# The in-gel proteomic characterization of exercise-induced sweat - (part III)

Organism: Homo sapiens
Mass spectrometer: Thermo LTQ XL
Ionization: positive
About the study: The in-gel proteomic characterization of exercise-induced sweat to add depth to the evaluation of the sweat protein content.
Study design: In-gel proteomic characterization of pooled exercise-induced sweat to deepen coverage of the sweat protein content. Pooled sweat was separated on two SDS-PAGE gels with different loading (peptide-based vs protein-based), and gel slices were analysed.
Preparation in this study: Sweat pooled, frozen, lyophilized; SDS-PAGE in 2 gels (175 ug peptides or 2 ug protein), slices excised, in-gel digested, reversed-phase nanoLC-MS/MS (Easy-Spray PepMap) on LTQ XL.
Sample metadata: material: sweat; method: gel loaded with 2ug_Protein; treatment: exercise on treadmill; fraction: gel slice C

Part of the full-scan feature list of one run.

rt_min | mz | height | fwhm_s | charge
22.93 | 578.951 | 7.4e3 | 44 | -
23.06 | 841.109 | 6.2e4 | 104 | 1
23.06 | 735.768 | 5.8e4 | 23 | 2
23.06 | 743.749 | 5.4e4 | 30 | 2
23.06 | 869.329 | 5.0e4 | 23 | -
23.06 | 738.289 | 4.0e4 | 30 | -
23.06 | 473.969 | 3.9e4 | 140 | -
23.06 | 383.007 | 3.3e4 | 176 | -
23.06 | 998.372 | 2.6e4 | 23 | -
23.06 | 609.732 | 2.1e4 | 30 | -
23.06 | 915.033 | 1.8e4 | 99 | -
23.06 | 1219.459 | 1.6e4 | 38 | -
23.06 | 496.977 | 1.5e4 | 127 | -
23.06 | 468.993 | 1.0e4 | 37 | -
23.18 | 863.091 | 6.2e4 | 133 | 1
23.18 | 709.808 | 3.8e4 | 23 | -
23.18 | 1104.772 | 3.3e4 | 42 | -
23.18 | 484.323 | 2.1e4 | 38 | -
23.18 | 404.032 | 1.8e4 | 107 | -
23.18 | 993.049 | 1.7e4 | 94 | -
23.18 | 702.133 | 1.6e4 | 61 | -
23.18 | 500.998 | 1.5e4 | 113 | -
23.18 | 865.060 | 1.3e4 | 38 | -
23.18 | 579.014 | 1.2e4 | 82 | -
23.31 | 389.250 | 6.0e4 | 30 | -
23.31 | 732.287 | 5.7e4 | 42 | -
23.31 | 487.004 | 3.5e4 | 160 | -
23.31 | 438.254 | 2.2e4 | 38 | -
23.31 | 438.085 | 2.0e4 | 75 | -
23.31 | 467.970 | 1.4e4 | 96 | -
23.44 | 849.388 | 3.8e4 | 22 | -
23.44 | 858.136 | 3.8e4 | 113 | 1
23.44 | 668.857 | 3.2e4 | 45 | -
23.44 | 494.981 | 2.5e4 | 171 | -
23.44 | 469.975 | 2.2e4 | 175 | -
23.44 | 598.813 | 2.0e4 | 45 | -
23.44 | 724.116 | 1.9e4 | 89 | -
23.56 | 534.253 | 7.1e4 | 32 | -
23.56 | 566.594 | 6.0e4 | 32 | 3
23.56 | 1271.511 | 5.0e4 | 19 | -
23.56 | 667.815 | 4.2e4 | 38 | -
23.56 | 667.564 | 4.2e4 | 32 | 2
23.56 | 534.653 | 3.4e4 | 51 | -
23.56 | 885.073 | 2.6e4 | 104 | -
23.56 | 447.030 | 1.6e4 | 105 | -
23.56 | 521.293 | 1.6e4 | 52 | -
23.67 | 695.774 | 6.6e4 | 25 | 2
23.67 | 424.058 | 2.6e4 | 46 | -
23.67 | 553.344 | 2.0e4 | 23 | -
23.67 | 360.027 | 1.3e4 | 134 | -
23.76 | 879.413 | 6.8e4 | 36 | 3
23.76 | 482.271 | 6.5e4 | 44 | -
23.76 | 628.376 | 6.4e4 | 30 | -
23.76 | 363.218 | 6.2e4 | 23 | 2
23.76 | 654.392 | 6.2e4 | 36 | -
23.76 | 521.642 | 6.1e4 | 17 | -
23.76 | 353.218 | 5.7e4 | 30 | -
23.76 | 521.442 | 5.7e4 | 23 | -
23.76 | 681.633 | 5.1e4 | 23 | -
23.76 | 1174.529 | 4.7e4 | 23 | -
23.76 | 699.413 | 4.5e4 | 75 | -
23.76 | 940.450 | 4.5e4 | 37 | 1
23.76 | 866.467 | 4.4e4 | 36 | -
23.76 | 905.392 | 4.3e4 | 38 | -
23.76 | 433.737 | 4.2e4 | 30 | -
23.76 | 371.228 | 4.1e4 | 30 | -
23.76 | 886.473 | 4.0e4 | 23 | -
23.76 | 682.387 | 4.0e4 | 30 | -
23.76 | 675.624 | 3.7e4 | 23 | -
23.76 | 835.372 | 3.7e4 | 44 | -
23.76 | 758.323 | 3.6e4 | 23 | 1
23.76 | 866.362 | 2.7e4 | 37 | -
23.76 | 383.229 | 2.6e4 | 52 | -
23.76 | 674.959 | 2.5e4 | 23 | -
23.76 | 650.757 | 2.5e4 | 37 | -
23.76 | 1205.598 | 2.5e4 | 30 | -
23.76 | 753.423 | 2.4e4 | 23 | -
23.76 | 675.408 | 2.2e4 | 30 | -
23.76 | 720.848 | 2.1e4 | 45 | -
23.76 | 1018.476 | 2.0e4 | 30 | -
23.76 | 458.259 | 1.9e4 | 73 | -
23.76 | 366.177 | 1.8e4 | 30 | -
23.76 | 359.156 | 1.6e4 | 52 | -
23.76 | 883.880 | 1.3e4 | 23 | -
23.85 | 591.780 | 7.0e4 | 23 | -
23.85 | 524.449 | 5.4e4 | 30 | -
23.85 | 710.258 | 4.5e4 | 25 | -
23.85 | 924.433 | 4.3e4 | 25 | -
23.85 | 579.324 | 4.1e4 | 51 | -
23.85 | 737.318 | 3.1e4 | 37 | -
23.85 | 710.393 | 3.0e4 | 37 | -
23.85 | 598.294 | 3.0e4 | 60 | -
23.85 | 447.012 | 2.8e4 | 174 | -
23.95 | 527.850 | 5.7e4 | 39 | -
23.95 | 1068.542 | 4.9e4 | 37 | -
23.95 | 599.040 | 3.5e4 | 33 | -
23.95 | 599.290 | 2.5e4 | 37 | -
23.95 | 603.303 | 2.4e4 | 67 | -
23.95 | 476.973 | 1.7e4 | 171 | -
23.95 | 427.006 | 1.5e4 | 82 | -
24.06 | 667.314 | 5.8e4 | 26 | -
24.06 | 953.445 | 4.9e4 | 44 | -
24.06 | 651.754 | 4.6e4 | 32 | -
24.06 | 659.060 | 3.4e4 | 44 | 2
24.06 | 766.367 | 3.2e4 | 26 | -
24.06 | 643.769 | 2.4e4 | 41 | 2
24.06 | 496.214 | 2.3e4 | 44 | -
24.06 | 444.025 | 2.1e4 | 118 | -
24.06 | 723.874 | 2.1e4 | 30 | -
24.06 | 825.419 | 2.0e4 | 37 | -
24.17 | 628.257 | 5.9e4 | 49 | 2
24.17 | 733.313 | 3.3e4 | 28 | -
24.17 | 844.144 | 3.2e4 | 28 | -
24.17 | 1255.508 | 2.5e4 | 47 | -
24.17 | 558.288 | 2.0e4 | 73 | -
24.17 | 403.871 | 1.9e4 | 51 | -
24.29 | 414.234 | 5.0e4 | 28 | -
24.29 | 700.459 | 4.6e4 | 22 | -
24.29 | 583.766 | 3.1e4 | 22 | -
24.29 | 503.491 | 3.1e4 | 30 | -
24.29 | 1023.474 | 3.0e4 | 30 | -
24.29 | 556.840 | 1.7e4 | 44 | -
24.40 | 662.620 | 5.1e4 | 46 | -
24.40 | 565.233 | 4.6e4 | 51 | -
24.40 | 441.024 | 3.2e4 | 148 | -
24.40 | 520.260 | 2.5e4 | 51 | -
24.54 | 771.435 | 5.6e4 | 38 | -
24.54 | 733.387 | 5.4e4 | 31 | -
24.54 | 1012.518 | 3.6e4 | 31 | -
24.54 | 506.762 | 3.5e4 | 31 | -
24.54 | 652.637 | 3.3e4 | 31 | 3
24.54 | 404.213 | 3.0e4 | 31 | -
24.54 | 357.249 | 2.7e4 | 24 | -
24.54 | 409.213 | 2.0e4 | 46 | -
24.67 | 698.061 | 5.1e4 | 23 | -
24.67 | 879.180 | 2.7e4 | 59 | -
24.67 | 746.447 | 2.2e4 | 46 | -
24.67 | 901.161 | 1.8e4 | 38 | -
24.80 | 693.813 | 3.6e4 | 31 | -
24.80 | 635.887 | 3.5e4 | 31 | -
24.80 | 580.529 | 2.7e4 | 30 | -
24.80 | 844.788 | 1.9e4 | 39 | -
24.80 | 698.310 | 1.7e4 | 53 | -
24.92 | 657.234 | 1.4e4 | 67 | -
25.05 | 524.032 | 4.1e4 | 83 | -
25.05 | 624.779 | 3.1e4 | 53 | -
25.05 | 524.231 | 2.0e4 | 46 | -
25.05 | 524.431 | 1.7e4 | 44 | -
25.17 | 881.916 | 5.7e4 | 22 | 2
25.17 | 793.768 | 5.5e4 | 44 | 2
25.17 | 658.540 | 3.1e4 | 36 | -
25.17 | 646.781 | 2.9e4 | 44 | -
25.17 | 658.291 | 2.9e4 | 37 | -
25.30 | 933.334 | 5.2e4 | 36 | -
25.30 | 603.804 | 5.0e4 | 29 | -
25.30 | 378.844 | 4.8e4 | 29 | -
25.30 | 1263.564 | 4.0e4 | 51 | -
25.30 | 484.538 | 3.2e4 | 29 | -
25.30 | 501.240 | 3.0e4 | 29 | -
25.30 | 906.371 | 2.7e4 | 67 | -
25.30 | 831.893 | 2.3e4 | 44 | -
25.30 | 559.248 | 2.1e4 | 67 | -
25.30 | 661.541 | 2.0e4 | 29 | -
25.41 | 644.262 | 7.3e4 | 36 | 1
25.41 | 658.765 | 7.3e4 | 29 | -
25.41 | 974.490 | 6.7e4 | 45 | -
25.41 | 452.229 | 6.3e4 | 29 | -
25.41 | 458.198 | 6.0e4 | 36 | -
25.41 | 903.451 | 5.7e4 | 44 | -
25.41 | 757.345 | 4.8e4 | 29 | -
25.41 | 668.791 | 4.7e4 | 44 | -
25.41 | 646.535 | 4.5e4 | 44 | -
25.41 | 623.781 | 3.9e4 | 36 | -
25.41 | 733.313 | 3.6e4 | 29 | -
25.41 | 633.785 | 1.7e4 | 37 | -
25.41 | 686.308 | 1.5e4 | 29 | -
25.41 | 1362.706 | 1.2e4 | 29 | -
25.41 | 504.106 | 9.1e3 | 60 | -
25.52 | 712.398 | 6.5e4 | 30 | 1
25.52 | 641.361 | 5.3e4 | 22 | -
25.52 | 639.291 | 4.9e4 | 51 | -
25.52 | 825.481 | 3.9e4 | 22 | -
25.52 | 575.272 | 3.8e4 | 44 | -
25.52 | 1177.468 | 2.3e4 | 22 | -
25.52 | 453.030 | 2.3e4 | 146 | -
25.52 | 1318.475 | 1.7e4 | 30 | 1
25.65 | 659.740 | 6.4e4 | 60 | 2
25.65 | 523.635 | 5.3e4 | 24 | -
25.65 | 523.435 | 5.0e4 | 31 | -
25.65 | 925.318 | 1.5e4 | 45 | -
25.78 | 731.403 | 6.7e4 | 24 | 1
25.78 | 618.319 | 4.2e4 | 32 | -
25.78 | 907.375 | 1.4e4 | 60 | -
25.92 | 663.307 | 4.7e4 | 31 | -
25.92 | 475.012 | 3.9e4 | 119 | -
25.92 | 758.018 | 3.5e4 | 32 | 3
25.92 | 865.729 | 2.3e4 | 71 | 3
25.92 | 617.019 | 1.3e4 | 53 | -
26.05 | 620.813 | 2.9e4 | 45 | 2
26.05 | 431.084 | 1.0e4 | 106 | -
26.17 | 688.386 | 5.1e4 | 29 | -
26.17 | 648.531 | 5.0e4 | 29 | -
26.17 | 548.428 | 3.3e4 | 29 | -
26.17 | 611.000 | 1.3e4 | 53 | -
26.30 | 660.120 | 6.9e4 | 36 | -
26.30 | 659.953 | 6.6e4 | 44 | -
26.30 | 873.737 | 4.7e4 | 21 | 3
26.30 | 791.743 | 3.8e4 | 60 | -
26.30 | 791.944 | 3.1e4 | 49 | -
26.30 | 866.364 | 2.3e4 | 36 | -
26.30 | 603.302 | 1.8e4 | 65 | -
26.30 | 710.391 | 1.8e4 | 46 | -
26.30 | 955.911 | 1.7e4 | 41 | -
26.30 | 595.787 | 1.5e4 | 52 | -
26.30 | 395.239 | 1.3e4 | 46 | -
26.41 | 652.529 | 5.7e4 | 36 | -
26.41 | 689.038 | 3.0e4 | 41 | -
26.41 | 660.455 | 2.6e4 | 66 | -
26.52 | 517.308 | 7.3e4 | 22 | -
26.52 | 652.278 | 6.0e4 | 44 | -
26.52 | 1016.536 | 5.9e4 | 22 | -
26.52 | 422.155 | 5.3e4 | 22 | -
26.52 | 662.456 | 2.1e4 | 36 | -
26.65 | 670.289 | 2.0e4 | 27 | -
26.77 | 641.026 | 7.4e4 | 47 | 2
26.77 | 641.277 | 7.2e4 | 33 | -
26.77 | 1212.498 | 6.9e4 | 27 | 2
26.77 | 1004.931 | 6.2e4 | 32 | 2
26.77 | 1220.982 | 5.6e4 | 27 | -
26.77 | 679.292 | 5.0e4 | 20 | -
26.77 | 951.449 | 4.6e4 | 39 | -
26.77 | 640.776 | 3.9e4 | 67 | -
26.77 | 767.658 | 3.5e4 | 32 | 3
26.77 | 394.160 | 2.9e4 | 32 | -
26.77 | 955.407 | 2.5e4 | 47 | -
26.77 | 657.957 | 2.0e4 | 74 | -
26.77 | 609.323 | 1.3e4 | 74 | -
26.86 | 812.744 | 5.3e4 | 45 | -
26.86 | 679.126 | 3.6e4 | 38 | -
26.86 | 681.463 | 2.0e4 | 45 | -
26.86 | 794.047 | 1.5e4 | 55 | -
26.96 | 655.123 | 6.8e4 | 45 | 3
26.96 | 786.347 | 5.8e4 | 45 | -
26.96 | 1374.563 | 5.8e4 | 23 | -
26.96 | 1374.898 | 5.7e4 | 23 | -
26.96 | 785.947 | 4.6e4 | 23 | -
26.96 | 786.747 | 4.4e4 | 37 | -
26.96 | 1326.211 | 3.6e4 | 32 | -
26.96 | 1325.541 | 2.7e4 | 18 | -
26.96 | 512.195 | 1.1e4 | 30 | -
27.05 | 398.245 | 7.3e4 | 26 | 2
27.05 | 581.376 | 7.2e4 | 18 | -
27.05 | 982.543 | 6.8e4 | 18 | -
27.05 | 597.812 | 6.7e4 | 45 | -
27.05 | 648.529 | 6.5e4 | 37 | -
27.05 | 491.775 | 6.5e4 | 18 | 2
27.05 | 461.213 | 6.4e4 | 26 | -
27.05 | 657.233 | 6.1e4 | 32 | -
27.05 | 824.460 | 6.0e4 | 18 | -
27.05 | 370.244 | 5.8e4 | 18 | -
27.05 | 651.379 | 5.8e4 | 46 | -
27.05 | 366.139 | 5.3e4 | 37 | -
27.05 | 779.440 | 5.1e4 | 26 | -
27.05 | 652.029 | 4.9e4 | 101 | -
27.05 | 382.208 | 4.9e4 | 18 | -
27.05 | 365.181 | 4.8e4 | 18 | -
27.05 | 423.014 | 3.9e4 | 37 | -
27.05 | 1082.444 | 3.7e4 | 30 | -
27.05 | 502.766 | 3.2e4 | 34 | -
27.05 | 651.778 | 3.2e4 | 82 | -
27.05 | 412.254 | 3.2e4 | 18 | -
27.05 | 410.202 | 3.0e4 | 34 | -
27.05 | 1396.604 | 1.8e4 | 26 | -
27.05 | 688.827 | 1.3e4 | 40 | 2
27.16 | 903.627 | 2.5e4 | 37 | -
27.16 | 813.544 | 2.2e4 | 54 | -
27.27 | 604.761 | 5.1e4 | 37 | 1
27.27 | 806.012 | 5.1e4 | 29 | 3
27.27 | 401.032 | 2.1e4 | 149 | -
27.53 | 648.767 | 2.0e4 | 43 | -
27.80 | 621.523 | 7.1e4 | 32 | 2
27.80 | 621.774 | 5.8e4 | 67 | -
27.80 | 1005.438 | 5.6e4 | 32 | 2
27.80 | 442.229 | 5.5e4 | 19 | -
27.80 | 567.799 | 3.8e4 | 38 | -
27.80 | 659.319 | 2.2e4 | 105 | -
27.80 | 430.087 | 1.9e4 | 498 | -
27.90 | 846.431 | 5.3e4 | 22 | 2
27.99 | 1412.774 | 7.1e4 | 24 | 1
27.99 | 501.284 | 6.7e4 | 24 | 2
27.99 | 555.636 | 6.1e4 | 16 | -
27.99 | 894.503 | 5.8e4 | 24 | -
27.99 | 571.318 | 5.8e4 | 16 | -
27.99 | 419.244 | 5.2e4 | 16 | -
27.99 | 869.433 | 5.1e4 | 16 | -
27.99 | 693.354 | 4.9e4 | 24 | -
27.99 | 565.290 | 4.9e4 | 16 | -
27.99 | 540.301 | 4.5e4 | 16 | -
27.99 | 877.493 | 4.3e4 | 16 | -
27.99 | 370.718 | 3.5e4 | 24 | -
27.99 | 858.923 | 3.3e4 | 24 | -
27.99 | 696.344 | 3.2e4 | 24 | -
27.99 | 443.249 | 1.8e4 | 24 | -
28.07 | 850.435 | 7.2e4 | 24 | 2
28.07 | 697.884 | 7.1e4 | 24 | 2
28.07 | 460.762 | 4.4e4 | 24 | -
28.07 | 852.933 | 4.3e4 | 38 | -
28.07 | 410.239 | 2.7e4 | 24 | -
28.17 | 476.228 | 2.2e4 | 27 | -
28.17 | 649.330 | 1.9e4 | 42 | -
28.42 | 906.409 | 7.2e4 | 21 | -
28.42 | 906.910 | 2.2e4 | 44 | -
28.42 | 431.084 | 1.1e4 | 129 | -
28.53 | 870.724 | 3.4e4 | 29 | 3
28.53 | 420.998 | 3.0e4 | 137 | -
28.53 | 483.285 | 2.0e4 | 21 | -
28.64 | 546.876 | 5.8e4 | 38 | -
28.64 | 456.065 | 4.2e4 | 22 | -
28.64 | 676.961 | 2.4e4 | 44 | -
28.77 | 632.776 | 9.2e3 | 59 | -
28.90 | 678.960 | 1.8e4 | 55 | -
28.90 | 654.032 | 1.1e4 | 78 | -
29.03 | 1004.510 | 4.4e4 | 38 | -
29.03 | 582.317 | 2.7e4 | 31 | -
29.03 | 647.818 | 1.8e4 | 55 | -
29.15 | 705.314 | 3.6e4 | 23 | -
29.15 | 877.901 | 2.3e4 | 40 | -
29.15 | 788.541 | 1.8e4 | 60 | -
29.42 | 662.910 | 5.6e4 | 24 | -
29.42 | 657.233 | 5.0e4 | 47 | -
29.42 | 1067.433 | 4.8e4 | 24 | -
29.42 | 625.780 | 4.6e4 | 40 | -
29.42 | 650.530 | 4.6e4 | 47 | -
29.42 | 666.043 | 4.0e4 | 24 | -
29.42 | 1430.234 | 3.5e4 | 24 | -
29.42 | 1067.181 | 3.5e4 | 32 | 2
29.42 | 650.279 | 3.1e4 | 47 | 2
29.42 | 570.273 | 2.4e4 | 55 | -
29.55 | 915.470 | 5.8e4 | 24 | 1
29.55 | 658.369 | 4.1e4 | 24 | -
29.55 | 623.311 | 4.0e4 | 32 | 3
29.55 | 729.405 | 3.4e4 | 40 | -
29.55 | 552.257 | 3.3e4 | 39 | -
29.55 | 844.434 | 2.6e4 | 24 | -
29.55 | 572.786 | 1.8e4 | 24 | -
29.55 | 552.425 | 1.3e4 | 55 | -
29.69 | 633.611 | 2.4e4 | 31 | 3
29.69 | 760.132 | 2.0e4 | 32 | -
29.69 | 679.375 | 1.6e4 | 31 | -
29.69 | 759.933 | 1.1e4 | 39 | -
29.69 | 653.784 | 6.4e3 | 47 | -
29.69 | 478.265 | 6.3e3 | 39 | -
29.81 | 830.023 | 6.8e4 | 39 | -
29.81 | 653.373 | 6.0e4 | 23 | 2
29.81 | 905.903 | 4.2e4 | 31 | 2
29.81 | 664.494 | 3.7e4 | 54 | -
29.81 | 1109.482 | 3.1e4 | 31 | 3
29.81 | 531.286 | 2.5e4 | 39 | -
29.81 | 664.293 | 2.3e4 | 39 | -
29.81 | 1110.484 | 2.2e4 | 31 | -
29.81 | 633.779 | 2.0e4 | 54 | -
29.81 | 553.913 | 1.9e4 | 31 | 3
29.81 | 760.532 | 1.7e4 | 39 | -
29.81 | 682.108 | 1.3e4 | 101 | -
29.81 | 548.268 | 1.1e4 | 31 | -
29.81 | 504.107 | 7.4e3 | 55 | -
29.94 | 840.492 | 5.0e4 | 47 | -
29.94 | 664.895 | 3.2e4 | 39 | -
29.94 | 553.746 | 1.3e4 | 39 | -
29.94 | 360.027 | 9.3e3 | 137 | -
30.07 | 565.678 | 5.2e4 | 39 | -
30.07 | 707.096 | 4.2e4 | 39 | -
30.07 | 582.318 | 3.8e4 | 39 | -
30.34 | 627.644 | 3.6e4 | 22 | 3
30.34 | 684.096 | 2.0e4 | 75 | -
30.34 | 965.884 | 9.8e3 | 44 | 2
30.45 | 546.875 | 7.3e4 | 36 | -
30.45 | 694.423 | 7.0e4 | 37 | 1
30.45 | 636.407 | 6.4e4 | 37 | -
30.45 | 683.594 | 6.0e4 | 29 | -
30.45 | 547.478 | 5.9e4 | 29 | -
30.45 | 597.298 | 5.9e4 | 29 | -
30.45 | 482.271 | 5.3e4 | 29 | -
30.45 | 739.867 | 5.3e4 | 37 | 2
30.45 | 790.891 | 5.2e4 | 36 | 2
30.45 | 737.465 | 5.1e4 | 28 | -
30.45 | 535.359 | 4.9e4 | 44 | -
30.45 | 369.260 | 4.5e4 | 36 | -
30.45 | 655.323 | 4.3e4 | 20 | -
30.45 | 888.327 | 4.3e4 | 28 | 3
30.45 | 388.291 | 4.3e4 | 20 | -
30.45 | 580.605 | 4.3e4 | 29 | -
30.45 | 700.982 | 3.5e4 | 36 | -
30.45 | 795.434 | 3.3e4 | 20 | -
30.45 | 663.309 | 3.2e4 | 52 | -
30.45 | 441.197 | 2.8e4 | 20 | -
30.45 | 683.342 | 2.6e4 | 20 | 2
30.45 | 765.450 | 2.6e4 | 28 | -
30.45 | 671.824 | 2.5e4 | 28 | -
30.45 | 701.316 | 2.1e4 | 28 | -
